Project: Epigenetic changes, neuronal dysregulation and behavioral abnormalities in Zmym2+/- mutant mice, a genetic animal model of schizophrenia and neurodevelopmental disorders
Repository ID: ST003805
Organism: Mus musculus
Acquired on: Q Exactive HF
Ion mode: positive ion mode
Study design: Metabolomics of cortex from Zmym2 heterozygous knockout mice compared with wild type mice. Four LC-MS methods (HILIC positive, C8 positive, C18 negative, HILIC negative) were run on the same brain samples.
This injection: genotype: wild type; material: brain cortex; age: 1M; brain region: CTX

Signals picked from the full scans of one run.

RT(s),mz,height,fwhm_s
343,124.087,1.2e6,1
343,182.985,3.9e5,7
343,140.107,3.8e5,8
344,186.222,7.2e5,1
344,125.071,1.1e6,6
344,123.056,5.9e5,2
344,332.331,1.9e6,4
345,124.087,1.3e6,2
345,330.300,1.2e6,19
345,268.104,9.8e5,16
345,269.088,8.7e5,19
345,286.274,4.6e5,21
345,182.985,4.4e5,2
345,288.286,3.6e5,3
345,358.332,3.5e5,16
345,231.135,8.4e5,10
345,186.222,7.3e5,2
345,256.300,3.4e5,3
346,196.170,1.1e6,14
346,158.027,6.8e5,35
346,138.049,2.7e5,19
346,270.316,1.2e6,3
347,186.222,7.8e5,2
347,304.300,1.9e6,3
347,146.981,9.6e5,13
347,144.982,2.2e6,8
347,125.071,9.9e5,3
347,182.985,4.8e5,3
348,148.061,3.8e5,6
348,100.076,2.0e6,3
348,165.114,9.4e5,5
349,309.326,1.2e6,3
349,125.071,9.4e5,2
349,123.056,6.6e5,5
349,166.098,5.1e5,14
349,242.284,1.3e6,3
350,100.076,2.2e6,3
350,148.061,4.4e5,2
350,368.425,1.4e6,3
350,186.222,8.4e5,4
350,146.981,1.1e6,3
351,272.258,3.5e6,1
351,182.985,5.5e5,4
351,124.087,1.4e6,6
351,145.097,2.7e5,12
352,146.980,1.1e6,1
352,166.098,5.5e5,1
352,125.071,9.3e5,4
352,310.310,8.2e5,3
352,286.311,7.3e5,3
352,288.254,5.1e5,4
352,148.061,4.7e5,10
352,318.328,3.0e5,21
352,165.114,1.5e6,4
352,258.108,3.7e5,4
352,118.087,2.7e5,19
352,281.295,2.9e6,3
353,123.056,6.4e5,8
353,112.051,5.0e5,4
353,302.269,2.7e5,9
353,182.985,6.1e5,2
353,317.324,3.2e6,24
353,144.982,2.6e6,8
353,146.981,1.2e6,4
353,196.170,1.1e6,15
353,796.585,6.6e5,3
353,358.368,5.3e5,3
353,330.337,4.4e5,6
353,202.071,3.8e5,7
353,340.394,3.4e5,3
354,198.186,2.0e6,36
354,284.295,1.8e6,3
354,326.305,3.3e5,3
354,166.073,1.0e6,2
354,114.067,8.6e5,14
355,100.076,2.4e6,5
355,272.295,5.5e5,18
355,224.113,5.1e5,12
355,86.060,3.1e5,22
355,304.285,3.0e5,12
355,288.299,2.8e5,5
355,165.114,1.8e6,3
355,125.071,9.5e5,5
355,258.279,7.1e5,3
355,108.081,2.7e5,37
355,124.087,1.6e6,4
355,166.073,1.2e6,3
355,114.067,9.2e5,2
355,118.065,3.9e5,52
355,288.280,3.4e5,3
355,75.071,3.3e5,3
356,388.254,3.9e5,4
356,244.264,1.4e6,24
356,312.363,3.8e5,3
356,213.114,2.6e5,31
357,124.087,1.7e6,3
357,72.072,3.0e5,17
357,200.238,2.8e5,3
357,280.264,1.5e6,3
357,72.071,3.5e5,17
